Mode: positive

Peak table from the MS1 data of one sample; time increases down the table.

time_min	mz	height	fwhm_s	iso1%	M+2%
15.57	481.452	1.6e1	4	-	-
15.57	129.989	7.6e0	5	-	-
15.58	648.627	6.1e1	5	-	-
15.58	582.582	6.0e1	4	-	-
15.58	468.439	3.1e1	4	-	-
15.58	100.954	1.6e1	12	-	-
15.58	742.723	1.4e1	6	-	-
15.58	738.695	1.2e1	4	-	-
15.58	579.557	6.1e1	9	-	-
15.58	525.515	4.0e1	15	-	-
15.58	469.450	1.5e1	3	-	-
15.58	284.904	1.3e1	3	-	-
15.59	546.502	6.4e1	4	-	-
15.59	646.609	5.7e1	9	-	-
15.59	658.613	5.4e1	12	-	-
15.59	674.648	4.3e1	6	-	-
15.59	673.630	3.8e1	4	-	-
15.59	661.628	3.5e1	3	-	-
15.59	645.609	3.1e1	7	-	-
15.59	679.672	2.5e1	9	-	-
15.59	105.953	9.2e0	5	-	-
15.60	496.474	5.9e1	12	-	-
15.60	605.568	4.8e1	8	-	-
15.60	628.569	3.9e1	8	-	-
15.60	643.570	2.3e1	5	-	-
15.60	724.663	1.8e1	4	-	-
15.60	543.573	1.1e1	7	-	-
15.61	551.528	5.7e1	4	-	-
15.61	593.583	4.7e1	4	-	-
15.61	672.639	4.2e1	10	-	-
15.61	527.523	3.3e1	10	-	-
15.61	544.480	3.0e1	3	-	-
15.61	700.675	2.8e1	3	-	-
15.62	610.613	6.8e1	9	-	-
15.62	586.530	4.9e1	5	-	-
15.62	518.467	3.7e1	5	-	-
15.62	559.496	2.7e1	3	-	-
15.62	495.459	2.4e1	3	-	-
15.62	612.634	2.3e1	5	-	-
15.62	727.671	9.4e0	3	-	-
15.63	563.527	5.0e1	17	-	-
15.63	664.666	4.5e1	4	-	-
15.63	556.563	3.5e1	11	-	-
15.63	541.544	3.2e1	4	-	-
15.63	617.571	3.2e1	5	-	-
15.63	665.668	3.1e1	6	-	-
15.63	687.647	2.5e1	6	-	-
15.63	531.460	1.6e1	4	-	-
15.63	162.903	1.1e1	5	-	-
15.63	170.091	8.1e0	5	-	-
15.64	532.480	4.7e1	17	-	-
15.64	678.669	4.1e1	5	-	-
15.64	570.567	3.7e1	5	-	-
15.64	223.983	3.2e1	5	-	-
15.64	306.887	1.6e1	6	-	-
15.64	498.499	5.9e1	11	-	-
15.64	484.473	3.9e1	4	-	-
15.64	542.557	3.9e1	3	-	-
15.64	663.645	3.3e1	4	-	-
15.64	702.661	3.3e1	3	-	-
15.64	494.812	1.6e1	4	-	-
15.64	709.621	1.1e1	5	-	-
15.65	591.552	5.3e1	15	-	-
15.65	113.014	5.2e1	15	-	-
15.65	694.707	2.3e1	4	-	-
15.65	430.913	1.2e1	3	-	-
15.65	238.901	9.1e0	5	-	-
15.66	650.639	6.6e1	15	-	-
15.66	575.531	4.8e1	5	-	-
15.66	589.539	4.2e1	5	-	-
15.66	142.988	3.1e1	13	-	-
15.66	470.464	2.7e1	8	-	-
15.66	103.953	2.2e1	10	-	-
15.66	707.471	1.4e1	4	-	-
15.67	553.546	5.4e1	11	-	-
15.67	586.522	4.8e1	5	-	-
15.67	605.580	4.3e1	4	-	-
15.67	492.448	3.4e1	7	-	-
15.67	597.609	3.0e1	6	-	-
15.67	184.886	1.2e1	7	-	-
15.67	313.896	1.1e1	6	-	-
15.67	113.962	1.0e1	4	-	-
15.67	438.398	8.1e0	4	-	-
15.68	660.627	6.2e1	16	-	-
15.68	546.494	5.9e1	27	-	-
15.68	528.544	3.3e1	5	-	-
15.69	140.991	5.9e1	4	-	-
15.69	541.538	3.5e1	3	-	-
15.69	115.966	3.1e1	6	-	-
15.69	143.065	2.7e1	11	-	-
15.69	659.616	2.6e1	6	-	-
15.69	383.273	2.3e1	4	-	-
15.69	726.676	1.9e1	9	-	-
15.69	748.747	1.6e1	6	-	-
15.69	581.566	5.5e1	8	-	-
15.69	690.681	4.8e1	4	-	-
15.69	504.452	3.0e1	6	-	-
15.69	693.687	2.5e1	4	-	-
15.69	427.292	2.3e1	3	-	-
15.69	456.443	1.8e1	11	-	-
